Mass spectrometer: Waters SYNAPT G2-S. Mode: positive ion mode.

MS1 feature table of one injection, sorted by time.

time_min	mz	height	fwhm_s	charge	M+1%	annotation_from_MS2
0.63	138.9726	1.2e4	16	-	-
0.63	175.1184	3.8e3	42	-	-
0.78	144.1019	2.7e6	12	-	-
0.78	381.0774	2.9e5	25	1	12
0.78	365.1035	1.2e5	30	1	13
0.78	138.0548	8.2e4	17	-	-
0.78	143.0813	5.5e4	12	-	-
0.78	543.1285	5.4e4	12	-	-
0.78	268.9456	5.1e4	21	-	-
0.78	114.0662	4.4e4	12	-	-
0.78	132.0766	3.8e4	12	-	-
0.78	140.0697	3.6e4	21	-	-
0.78	162.1121	3.5e4	25	-	-
0.78	118.0863	3.2e4	21	-	-
0.78	252.9710	3.0e4	12	-	-
0.78	212.1023	2.3e4	17	-	-
0.78	527.1546	2.0e4	17	-	-
0.78	124.0870	7.6e3	21	-	-
0.78	170.0922	5.1e3	29	-	-
0.78	110.0713	3.3e3	26	-	-
0.78	248.1122	3.2e3	17	-	-
0.86	130.0861	6.3e4	25	-	-
0.86	204.1222	2.9e4	17	-	-
0.86	689.2060	1.5e4	17	-	-
0.86	261.1434	1.1e4	14	-	-
0.86	361.1695	9.3e3	17	-	-
0.86	258.1078	7.4e3	17	-	-
0.86	217.1543	5.4e3	17	-	-
0.86	217.0676	5.1e3	25	-	-
0.86	267.0574	5.0e3	17	-	-
0.86	370.0511	3.5e3	33	-	-
0.92	158.1174	3.1e6	14	-	-
0.92	139.0502	5.6e4	17	-	-
0.92	262.1274	1.7e4	17	-	-
0.92	211.0684	1.1e4	17	-	-
0.92	207.1121	5.9e3	12	-	-
0.92	195.1117	5.7e3	17	-	-
0.92	128.1069	4.9e3	21	-	-
0.92	114.0550	4.2e3	47	-	-
0.92	159.0765	3.4e3	16	-	-
1.00	160.1327	1.3e5	16	-	-
1.00	202.1177	5.4e4	16	-	-
1.00	215.0153	3.9e4	21	-	-
1.00	301.1488	2.0e4	12	-	-
1.00	150.0565	1.8e4	16	-	-
1.00	259.1277	1.8e4	21	-	-
1.00	122.0241	1.7e4	16	-	-
1.00	124.0392	1.6e4	21	-	-
1.00	125.0708	1.5e4	16	-	-
1.00	349.1080	1.3e4	16	-	-
1.00	290.1217	1.3e4	16	-	-
1.00	166.0969	1.2e4	16	-	-
1.00	126.0547	1.2e4	21	-	-
1.00	200.1021	1.2e4	21	-	-
1.00	228.0970	1.1e4	16	-	-
1.00	182.0806	1.1e4	21	-	-
1.00	180.1011	1.1e4	16	-	-
1.00	136.0755	9.5e3	16	-	-
1.00	253.1277	9.3e3	21	-	-
1.00	116.0705	8.6e3	30	-	-
1.00	277.0906	8.5e3	12	-	-
1.00	184.0590	8.5e3	16	-	-
1.00	273.1436	7.6e3	21	-	-
1.00	227.1014	6.4e3	16	-	-
1.00	343.1590	6.4e3	29	-	-
1.00	469.1025	6.3e3	21	-	-
1.00	255.1332	6.3e3	21	-	-
1.00	329.1438	5.4e3	21	-	-
1.00	140.0338	4.9e3	25	-	-
1.00	316.1000	4.8e3	17	-	-
1.00	244.1167	4.7e3	16	-	-
1.00	259.1640	4.7e3	21	-	-
1.00	119.0490	4.1e3	12	-	-
1.00	230.1125	3.8e3	16	-	-
1.00	181.0966	3.8e3	29	-	-
1.00	272.1122	3.7e3	16	-	-
1.00	243.0964	3.6e3	25	-	-
1.00	196.0594	3.0e3	26	-	-
1.07	229.1537	1.6e5	17	1	12
1.07	248.1482	5.9e4	17	-	-
1.07	123.0553	4.3e4	17	-	-
1.07	170.0807	4.0e4	17	-	-
1.07	172.0964	3.2e4	21	-	-
1.07	283.1382	2.1e4	21	-	-
1.07	126.0913	2.0e4	12	-	-
1.07	213.1224	1.9e4	17	-	-
1.07	225.1223	1.7e4	17	-	-
1.07	215.1015	1.5e4	26	-	-
1.07	343.0615	1.4e4	34	-	-
1.07	121.0647	1.1e4	21	-	-
1.07	226.1183	9.0e3	21	-	-
1.07	154.0857	8.5e3	17	-	-
1.07	215.1381	8.3e3	17	-	-
1.07	151.0608	8.0e3	21	-	-
1.07	304.1009	7.9e3	17	-	-
1.07	112.0393	7.9e3	17	-	-
1.07	225.0848	7.1e3	21	-	-
1.07	359.0352	5.9e3	29	-	-
1.07	348.0675	5.5e3	21	-	-
1.07	197.0915	5.5e3	17	-	-
1.07	179.0805	4.6e3	17	-	-
1.07	243.0414	4.5e3	12	-	-
1.07	364.0619	3.9e3	21	-	-
1.07	228.0846	3.9e3	38	-	-
1.07	183.1123	3.6e3	26	-	-
1.07	227.1375	3.2e3	16	-	-
1.07	186.0206	3.1e3	24	-	-
1.07	332.0746	2.9e3	26	-	-
1.13	137.0453	2.9e5	12	-	-
1.13	152.0564	1.3e5	16	-	-
1.13	241.1535	6.1e4	21	1	12
1.13	326.0851	2.7e4	16	-	-
1.13	135.0298	1.5e4	16	-	-
1.13	145.0491	9.9e3	16	-	-
1.13	222.0780	8.2e3	12	-	-
1.13	260.1955	6.3e3	16	-	-
1.13	113.0232	4.7e3	25	-	-
1.13	269.1092	4.4e3	29	-	-
1.13	242.1011	3.5e3	30	-	-
1.21	136.0393	7.5e5	21	-	-
1.21	136.0614	3.6e5	13	-	-
1.21	154.0496	2.5e5	13	-	-
1.21	330.0578	6.4e4	17	-	-
1.21	108.0444	2.2e4	21	-	-
1.21	122.0600	1.9e4	17	-	-
1.21	168.0651	1.5e4	17	-	-
1.21	407.1129	1.3e4	17	-	-
1.21	231.0828	1.1e4	17	-	-
1.21	119.0351	9.4e3	21	-	-
1.21	487.1027	7.8e3	17	-	-
1.21	423.0868	5.5e3	21	-	-
1.21	503.0767	5.3e3	17	-	-
1.21	270.1078	4.9e3	16	-	-
1.21	186.0752	4.4e3	24	-	-
1.21	124.0755	3.6e3	47	-	-
1.21	142.0496	3.0e3	26	-	-
1.27	166.0496	4.2e4	17	-	-	C8H8NO3+
1.27	184.0600	2.3e4	17	-	-
1.27	100.0758	2.0e4	12	-	-
1.27	132.1019	1.7e4	17	-	-
1.27	158.0809	1.6e4	17	-	-
1.27	185.0915	1.1e4	22	-	-
1.27	188.0911	9.6e3	21	-	-
1.27	257.1121	7.1e3	29	-	-
1.27	233.1127	6.5e3	25	-	-
1.27	187.1072	6.3e3	41	-	-
1.27	194.0809	6.2e3	25	-	-
1.27	302.0656	6.2e3	12	-	-
1.27	230.1127	5.6e3	17	-	-
1.27	146.0597	5.6e3	17	-	-
1.27	146.0808	5.0e3	24	-	-
1.27	140.0818	4.4e3	38	-	-
1.27	127.0503	4.2e3	29	-	-
1.27	240.0349	4.0e3	17	-	-
1.27	229.0674	3.5e3	29	-	-
1.27	255.0948	3.2e3	41	-	-
1.35	177.1020	8.8e4	22	-	-
1.35	127.0391	7.3e4	13	-	-
1.35	152.0339	4.6e4	17	-	-
1.35	153.0404	4.5e4	22	-	-
1.35	128.0706	2.0e4	17	-	-
1.35	221.0913	2.0e4	17	-	-
1.35	256.0801	1.9e4	17	-	-
1.35	215.1021	1.6e4	17	-	-
1.35	218.1018	1.1e4	17	-	-
1.35	170.0444	1.1e4	17	-	-
1.35	254.1095	1.1e4	22	-	-
1.35	173.0919	1.0e4	26	-	-
1.35	169.0605	9.7e3	17	-	-
1.35	313.0516	5.4e3	29	-	-
1.35	240.0850	5.4e3	21	-	-
1.35	430.1541	4.8e3	29	-	-
1.35	204.0851	4.8e3	21	-	-
1.35	271.0913	3.5e3	21	-	-
1.35	157.0968	3.5e3	25	-	-
1.35	287.0714	3.3e3	29	-	-
1.41	276.1429	1.2e5	21	1	12	C12H22NO6+
1.41	142.0861	5.0e4	17	-	-	C7H12NO2+
1.41	438.1944	4.2e4	17	1	21	C18H32NO11+
1.41	144.0655	3.4e4	17	-	-
1.41	258.1323	3.3e4	17	-	-
1.41	155.0812	2.6e4	17	-	-
1.41	160.0965	2.3e4	17	-	-
1.41	226.0681	2.2e4	17	-	-
1.41	230.1379	2.1e4	17	-	-
1.41	456.2045	2.0e4	17	-	-
1.41	294.1532	1.4e4	21	-	-
1.41	198.0745	1.2e4	24	-	-
1.41	140.0706	1.1e4	17	-	-
1.41	132.0113	1.1e4	17	-	-
1.41	316.1357	7.6e3	21	-	-
1.41	262.0165	7.4e3	21	-	-
1.41	192.0319	6.6e3	17	-	-
1.41	478.1863	6.1e3	17	-	-
1.41	210.0750	5.7e3	33	-	-
1.41	212.1018	4.0e3	17	-	-
1.49	150.0910	8.3e4	21	-	-	C9H12NO+
1.49	325.0512	7.3e4	16	-	-
1.49	162.0217	1.2e4	12	-	-
1.49	317.0830	5.5e3	16	-	-
